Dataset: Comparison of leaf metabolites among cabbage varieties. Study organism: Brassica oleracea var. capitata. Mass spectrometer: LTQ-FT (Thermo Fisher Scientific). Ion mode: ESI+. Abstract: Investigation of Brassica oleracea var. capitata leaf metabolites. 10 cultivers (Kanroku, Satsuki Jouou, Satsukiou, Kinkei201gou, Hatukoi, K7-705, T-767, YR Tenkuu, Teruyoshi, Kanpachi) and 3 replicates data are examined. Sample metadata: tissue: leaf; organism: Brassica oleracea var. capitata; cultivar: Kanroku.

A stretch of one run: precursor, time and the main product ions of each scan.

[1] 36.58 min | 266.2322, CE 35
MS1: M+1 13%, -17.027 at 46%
mass/charge	abundance
138.0236	44
166.0977	138
167.1440	59
174.0736	98
201.9920	575
237.9598	999
250.0043	79
251.0022	133

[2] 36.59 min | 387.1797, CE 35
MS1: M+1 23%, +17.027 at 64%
mass/charge	abundance
119.0938	360
127.1295	508
136.8950	116
145.0251	181
223.2115	64
232.9841	280
244.9580	204
263.1079	683
265.2368	508
281.0890	999
283.1410	47
368.1642	47
369.2595	149

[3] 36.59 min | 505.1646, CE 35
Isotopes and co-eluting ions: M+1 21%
mass/charge	abundance
168.9556	44
193.2296	134
223.2043	93
253.1407	999
255.1999	82
263.0204	40
276.1146	101
283.2290	76
314.6781	93
319.2794	53
329.1013	42
357.3383	44
388.3611	82
405.3056	42
444.8908	52
449.0542	130
455.7620	93
459.2621	57
470.3017	118
477.6809	130
487.2044	196

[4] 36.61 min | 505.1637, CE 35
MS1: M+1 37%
mass/charge	abundance
177.8441	51
193.1720	71
206.1653	57
253.1558	999
291.2776	92
323.2371	62
342.1646	56
406.7229	116
429.4552	43
486.4134	78
487.6537	161

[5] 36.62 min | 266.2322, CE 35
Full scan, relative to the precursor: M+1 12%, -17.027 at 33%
mass/charge	abundance
166.0289	242
167.0194	84
174.0079	43
202.1086	516
238.0277	999
250.0503	135
250.9648	152

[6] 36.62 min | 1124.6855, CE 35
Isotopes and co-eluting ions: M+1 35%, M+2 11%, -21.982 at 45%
mass/charge	abundance
994.6372	43
995.5793	76
1065.6238	453
1066.6399	999
1105.6528	100
1106.6519	275

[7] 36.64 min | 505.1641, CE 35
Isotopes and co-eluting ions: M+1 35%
mass/charge	abundance
159.2013	219
207.0450	228
209.0790	135
233.1463	288
235.1009	213
249.2277	376
259.7730	112
313.3771	344
330.1338	74
337.2544	147
351.3594	474
401.9250	175
415.0169	119
415.7105	100
419.8762	194
463.3346	175
469.4456	131
483.0376	169
485.0368	87
487.2404	999
489.0932	250
496.2320	346

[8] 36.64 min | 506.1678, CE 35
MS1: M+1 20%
mass/charge	abundance
195.0756	89
253.1574	746
254.1830	999
358.8636	44
380.0888	45
416.3008	71
447.3150	42
487.5453	70
496.9750	45

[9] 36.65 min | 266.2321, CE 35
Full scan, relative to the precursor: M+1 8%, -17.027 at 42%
mass/charge	abundance
166.1927	110
167.1941	52
174.1311	48
202.0701	661
238.0273	999
250.2898	79
251.0774	108

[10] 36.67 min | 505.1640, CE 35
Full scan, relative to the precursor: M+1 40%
mass/charge	abundance
155.1056	199
210.2527	199
226.0209	311
233.0756	125
249.2755	455
339.6900	400
388.2507	999
420.2805	188
444.5387	232
459.3286	524
486.3873	344
489.0384	277

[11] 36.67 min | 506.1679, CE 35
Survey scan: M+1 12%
mass/charge	abundance
253.0896	999
254.1867	748

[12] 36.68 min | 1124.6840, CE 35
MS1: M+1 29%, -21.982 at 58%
mass/charge	abundance
995.6134	68
1065.6680	434
1066.6375	999
1105.6575	113
1106.6558	282

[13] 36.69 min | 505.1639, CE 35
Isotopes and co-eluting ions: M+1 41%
mass/charge	abundance
169.1263	720
193.2071	693
227.0677	438
229.2838	200
235.1681	202
253.1726	999
275.0884	539
276.1442	209
283.2638	439
289.0951	310
310.3443	283
335.2357	618
391.3057	502
393.3788	348
402.9669	327
431.4865	696
434.7663	429
459.3672	475
469.4077	305
475.2781	612
486.4241	282
487.2843	986

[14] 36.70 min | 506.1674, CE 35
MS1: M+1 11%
mass/charge	abundance
253.1228	784
254.2000	999

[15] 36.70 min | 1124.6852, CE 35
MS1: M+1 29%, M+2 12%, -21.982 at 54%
mass/charge	abundance
994.6240	82
995.6362	56
1065.6913	999
1066.6301	868
1105.6572	231
1106.6514	211

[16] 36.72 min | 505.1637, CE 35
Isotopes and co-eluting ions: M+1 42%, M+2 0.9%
mass/charge	abundance
151.1614	130
161.1467	114
183.8171	182
245.1389	122
253.1441	952
258.1189	631
276.7972	717
280.2943	247
283.1713	240
303.3206	98
319.3086	607
325.9998	138
351.2313	423
379.2762	237
387.3763	286
389.7006	163
461.4964	243
464.0866	748
469.4759	329
477.4326	418
479.1291	485
487.3861	999

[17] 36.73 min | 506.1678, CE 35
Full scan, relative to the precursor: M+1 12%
mass/charge	abundance
253.0558	999
254.1690	885
439.2365	44
456.3299	59
487.7102	52
488.3773	55
489.1065	46

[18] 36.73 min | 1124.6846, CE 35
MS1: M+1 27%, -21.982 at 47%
mass/charge	abundance
994.5386	82
995.6608	85
1038.6923	43
1065.6870	999
1066.6469	992
1105.6501	225
1106.6335	265

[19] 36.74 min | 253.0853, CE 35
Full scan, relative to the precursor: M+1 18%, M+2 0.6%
mass/charge	abundance
129.1409	106
151.1311	999
152.1622	87
225.0921	88
238.2014	103
239.2036	61

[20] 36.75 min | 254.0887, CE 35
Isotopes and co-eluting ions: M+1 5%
mass/charge	abundance
103.0146	70
130.1469	48
151.0685	851
152.1337	999
153.1425	204
167.9535	84
169.7935	57
171.7943	40
180.2200	48
198.1887	113
226.1293	222
227.2182	49
239.2095	209

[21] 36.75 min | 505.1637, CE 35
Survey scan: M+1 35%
mass/charge	abundance
147.1837	97
182.1954	217
193.0217	463
246.2993	170
249.2719	194
253.0921	212
275.1162	133
277.0190	237
283.1946	243
293.3662	166
297.7604	229
340.2295	340
358.2296	129
379.3233	180
421.6515	157
444.2052	314
459.4266	87
468.1238	434
477.5349	133
478.2808	296
486.5297	553
487.3236	999

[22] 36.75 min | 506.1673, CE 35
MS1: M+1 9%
mass/charge	abundance
194.1335	53
253.1391	602
254.1485	999
294.0886	65
310.0980	87
416.1860	180
437.9888	111
487.5756	111
488.4428	155

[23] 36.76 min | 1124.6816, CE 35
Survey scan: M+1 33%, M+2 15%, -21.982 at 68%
mass/charge	abundance
994.5834	83
995.6074	65
1037.6555	41
1065.6870	999
1066.6270	956
1105.6440	186
1106.6243	237

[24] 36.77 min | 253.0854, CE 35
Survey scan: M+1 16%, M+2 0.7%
mass/charge	abundance
129.1281	118
151.0974	999
167.1253	85
185.2043	91
197.2500	43
238.1823	219

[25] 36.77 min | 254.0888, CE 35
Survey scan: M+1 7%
mass/charge	abundance
130.0654	129
151.1186	872
152.0597	999
195.0550	55
198.2032	189
226.2509	224
239.0038	148

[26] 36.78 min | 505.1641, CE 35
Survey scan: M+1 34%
mass/charge	abundance
249.0601	100
253.2162	999
295.2612	93
307.2590	63
309.2645	48
331.1866	40
337.1292	140
345.1351	47
351.3195	96
407.2312	98
412.9548	61
413.7226	43
428.9483	79
434.8095	76
462.2036	75
477.3762	71
481.2116	40
487.3306	154
488.4237	161

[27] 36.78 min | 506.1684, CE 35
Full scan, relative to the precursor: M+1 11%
mass/charge	abundance
195.9735	93
210.8958	78
253.2650	893
254.2064	999
334.1372	78
336.3922	151
343.9442	98
366.1195	107
367.0471	107
385.3117	83
397.1888	78
431.5222	140
432.3848	64
438.1113	129
440.2480	243
445.2434	93
449.3014	110
456.9738	205
469.3591	136
487.3539	427
488.4370	376
489.9765	118

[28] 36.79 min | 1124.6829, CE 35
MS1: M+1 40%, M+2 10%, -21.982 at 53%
mass/charge	abundance
994.6475	48
995.5812	60
1065.6680	623
1066.6067	999
1105.7214	152
1106.6705	240

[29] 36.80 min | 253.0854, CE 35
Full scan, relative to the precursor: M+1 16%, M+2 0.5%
mass/charge	abundance
129.1485	76
151.0975	999
152.1259	46
167.0625	64
169.0446	68
225.0305	43
238.2023	91
239.1334	112

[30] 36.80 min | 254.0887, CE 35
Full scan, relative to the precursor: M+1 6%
mass/charge	abundance
106.1421	58
129.1414	91
130.0927	152
151.0631	810
152.1639	999
153.0570	114
168.2061	62
180.1942	59
197.9939	49
219.2540	121
226.1278	247
237.1493	43
239.1468	301

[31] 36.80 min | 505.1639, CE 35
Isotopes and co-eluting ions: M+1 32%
mass/charge	abundance
141.1712	111
147.1330	213
178.9917	204
241.1974	165
249.1405	120
253.1373	999
293.1277	189
307.2910	144
318.3861	86
355.3702	116
357.2405	195
364.9885	159
377.2045	165
381.2162	147
417.1033	99
431.4658	174
447.1278	106
456.2811	385
473.2182	140
487.3222	799
488.3618	199
491.0298	134

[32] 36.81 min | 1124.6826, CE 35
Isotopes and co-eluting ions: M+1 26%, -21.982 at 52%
mass/charge	abundance
994.5922	79
995.6259	68
1065.6987	999
1066.6537	985
1105.6537	247
1106.6093	220

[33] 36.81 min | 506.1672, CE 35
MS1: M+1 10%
mass/charge	abundance
179.0883	579
249.1448	423
254.1515	946
277.2851	434
293.1152	237
332.4044	287
351.1790	239
367.4076	536
377.3508	339
382.6911	590
393.2391	515
405.1029	490
406.8094	504
408.2732	328
412.7014	237
420.8512	759
438.1601	518
438.9615	327
440.2231	358
469.5663	589
487.5783	999
488.3553	847

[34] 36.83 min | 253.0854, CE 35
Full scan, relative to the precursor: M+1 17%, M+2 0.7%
mass/charge	abundance
129.0950	143
151.1259	999
152.0572	57
182.0928	63
194.1319	76
225.1270	68
238.2430	205

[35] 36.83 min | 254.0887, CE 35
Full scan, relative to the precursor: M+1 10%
mass/charge	abundance
129.1699	133
130.1139	81
151.1081	999
152.1631	981
153.0671	50
180.0998	45
198.2510	140
226.1581	279
239.1397	304
240.1150	64

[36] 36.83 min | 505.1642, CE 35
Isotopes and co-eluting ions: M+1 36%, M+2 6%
mass/charge	abundance
147.1042	64
151.1189	99
170.0830	68
191.2234	106
193.1407	100
223.2667	68
249.2488	129
253.1416	999
255.2720	137
325.1424	310
333.2682	138
357.3594	85
357.9765	64
371.2609	82
401.0812	243
449.4354	159
469.3560	97
474.3386	84
477.6708	162
485.0258	89
486.2045	132
487.4021	834

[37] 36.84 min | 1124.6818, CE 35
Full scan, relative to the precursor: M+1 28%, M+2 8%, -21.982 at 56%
mass/charge	abundance
994.5676	57
995.7197	69
1037.7001	43
1065.6141	851
1066.6224	999
1105.6870	212
1106.6226	232

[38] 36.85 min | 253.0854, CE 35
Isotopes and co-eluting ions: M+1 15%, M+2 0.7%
mass/charge	abundance
102.9857	198
129.0659	874
165.0758	113
168.9846	388
185.1070	203
197.2542	725
207.1744	741
210.2497	69
224.9387	999

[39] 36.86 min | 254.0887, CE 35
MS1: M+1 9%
mass/charge	abundance
130.1709	176
140.9933	76
151.0810	999
152.1835	936
153.0427	47
166.8201	47
198.1164	52
226.1545	170
238.2099	42
239.1879	425

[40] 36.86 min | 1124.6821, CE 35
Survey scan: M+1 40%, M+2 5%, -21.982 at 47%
mass/charge	abundance
994.5674	65
995.6305	59
1065.6555	999
1066.6265	856
1105.6749	218
1106.6641	224

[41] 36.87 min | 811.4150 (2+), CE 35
mass/charge	abundance
666.1011	119
679.8006	235
680.5052	326
722.6410	114
736.6260	999
737.4628	212
787.8002	81
788.5703	110
793.0919	47
794.0648	56
801.7480	64
1065.5051	54
1164.5132	133
1165.5797	117
1221.6245	69
1222.5568	48

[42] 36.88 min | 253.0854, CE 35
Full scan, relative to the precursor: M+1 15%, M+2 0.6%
mass/charge	abundance
151.0268	999
185.2071	43
197.1346	81
225.2031	102
238.2088	155

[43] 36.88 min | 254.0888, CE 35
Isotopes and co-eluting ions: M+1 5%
mass/charge	abundance
129.0979	54
130.0047	66
151.0521	999
152.1419	853
153.0959	58
198.0942	85
226.0447	196
237.2409	78
239.1044	221
240.2514	46

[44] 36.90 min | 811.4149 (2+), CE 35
mass/charge	abundance
666.2404	146
680.2012	548
681.0710	91
722.7414	124
723.4048	46
727.9974	43
736.7031	999
737.4853	263
787.8527	73
788.5486	183
793.1979	47
793.9374	81
801.7752	60
1065.4916	68
1066.4535	42
1164.5649	98
1165.5332	167
1166.6708	46
1221.6155	63
1222.5471	55

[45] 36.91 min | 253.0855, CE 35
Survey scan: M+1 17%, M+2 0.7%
mass/charge	abundance
103.1055	50
129.0389	98
151.1205	999
197.1080	71
225.2385	119
238.2159	133
239.1443	43

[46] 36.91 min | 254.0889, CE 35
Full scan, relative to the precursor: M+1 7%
mass/charge	abundance
130.0818	98
151.1116	897
152.1314	999
168.2075	91
186.1622	98
190.0814	44
191.2076	70
198.0356	74
208.9106	58
219.1797	43
226.1299	88
237.2707	282
239.2091	315

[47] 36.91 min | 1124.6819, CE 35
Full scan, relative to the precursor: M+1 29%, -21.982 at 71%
mass/charge	abundance
994.7557	40
995.6147	65
1065.6223	577
1066.6058	999
1096.6702	42
1105.7815	152
1106.6992	223

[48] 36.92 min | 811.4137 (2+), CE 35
mass/charge	abundance
665.7921	109
666.5406	103
680.1076	709
680.9963	167
722.6607	190
727.7245	64
736.3316	768
737.0132	999
788.1058	244
788.9825	79
793.3287	94
794.0400	72
801.8061	74
994.4462	51
995.5308	45
1065.4529	97
1066.4933	76
1164.5472	187
1165.5718	171
1166.6453	45
1221.5745	104
1222.6106	78

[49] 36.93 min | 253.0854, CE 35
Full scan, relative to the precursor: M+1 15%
mass/charge	abundance
103.1062	44
129.1647	57
151.1517	999
152.1140	78
197.1410	69
225.2575	79
238.0938	148

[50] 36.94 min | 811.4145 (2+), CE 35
mass/charge	abundance
666.1821	119
680.1734	397
680.9349	147
723.0467	115
727.7137	65
736.7205	999
737.4586	276
788.1845	157
788.9805	58
793.6251	106
1065.4976	49
1066.5294	64
1164.4579	136
1165.5490	158
1221.5020	54
1222.5206	85

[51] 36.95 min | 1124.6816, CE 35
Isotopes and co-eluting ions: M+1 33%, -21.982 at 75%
mass/charge	abundance
994.5573	83
995.6934	75
1038.7595	44
1065.6304	987
1066.5945	999
1105.7181	231
1106.7251	241

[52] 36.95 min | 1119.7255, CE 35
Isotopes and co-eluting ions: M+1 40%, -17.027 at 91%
mass/charge	abundance
372.4232	409
454.3759	678
488.3920	689
592.8856	111
685.2826	559
722.6122	477
779.5981	999
785.0916	572
851.9658	257
877.3699	538
962.7563	749
990.6609	260
997.2714	638
1061.6409	454
1091.6587	128
1101.1973	163

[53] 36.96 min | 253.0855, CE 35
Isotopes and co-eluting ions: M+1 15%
mass/charge	abundance
106.9616	44
109.1191	55
129.1697	137
151.0826	999
185.1659	79
225.1572	86
238.2001	107
239.1756	57

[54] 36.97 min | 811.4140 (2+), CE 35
mass/charge	abundance
666.0798	150
666.9421	41
679.7936	214
680.4337	405
722.6450	140
736.6052	999
737.4364	176
788.0972	192
788.9998	45
793.1732	76
794.1035	46
801.9538	84
994.4304	44
1065.4684	78
1066.5562	49
1164.4813	175
1165.5422	111
1166.5492	43
1221.6086	55
1222.5515	52

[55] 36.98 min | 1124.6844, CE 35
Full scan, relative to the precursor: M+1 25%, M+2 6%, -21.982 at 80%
mass/charge	abundance
994.5631	79
995.5898	56
1038.6289	42
1065.6636	999
1066.6415	905
1105.6620	226
1106.6853	225

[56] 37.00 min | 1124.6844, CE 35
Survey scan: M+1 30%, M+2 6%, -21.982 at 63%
mass/charge	abundance
994.5839	42
995.6095	64
1065.5962	506
1066.6298	999
1105.6501	110
1106.6548	271

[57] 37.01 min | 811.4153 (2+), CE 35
mass/charge	abundance
666.0858	118
679.8077	248
680.5839	371
722.7101	121
727.7928	43
736.6122	999
737.4819	254
787.7903	67
788.5349	181
793.0997	57
793.9903	72
801.7989	82
994.4584	44
1065.4578	70
1066.5879	58
1164.5952	172
1165.5951	93
1221.5691	70
1222.5836	54

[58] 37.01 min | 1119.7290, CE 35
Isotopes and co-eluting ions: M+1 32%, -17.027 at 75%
mass/charge	abundance
572.0090	628
606.1686	233
748.6399	673
796.5911	148
805.1399	279
831.7916	307
845.2509	287
896.6027	905
964.2000	372
990.6782	137
1075.6357	752
1091.4923	460
1092.8127	509
1097.9584	999
1101.5908	606

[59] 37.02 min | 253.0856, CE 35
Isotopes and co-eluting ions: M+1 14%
mass/charge	abundance
129.1581	75
151.1288	999
152.0754	117
197.0076	69
225.2189	76
238.2000	204

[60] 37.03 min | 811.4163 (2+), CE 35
mass/charge	abundance
666.1365	146
680.0968	442
680.9177	125
722.6943	118
736.6581	999
737.5598	218
788.1721	138
789.0938	52
793.6882	83
1065.5017	46
1066.4176	61
1164.5200	122
1165.5088	144
1221.6111	56
1222.6028	51

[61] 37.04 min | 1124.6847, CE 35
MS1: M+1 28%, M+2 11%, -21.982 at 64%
mass/charge	abundance
994.5837	74
995.5852	67
1065.6853	889
1066.6411	999
1105.6675	199
1106.6360	251

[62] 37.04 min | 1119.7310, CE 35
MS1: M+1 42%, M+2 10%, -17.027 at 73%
mass/charge	abundance
317.8992	300
544.6840	410
682.8055	243
738.4484	124
796.5337	256
811.8561	150
845.1393	343
859.3103	348
910.5646	999
948.7729	276
957.1085	361
962.3879	192
1021.2134	467
1065.5151	363
1073.5063	340
1091.0255	65
1101.6648	124

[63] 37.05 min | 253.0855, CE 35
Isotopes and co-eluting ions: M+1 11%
mass/charge	abundance
151.0780	999
185.2345	44
225.2471	51
235.0918	45
238.1039	71
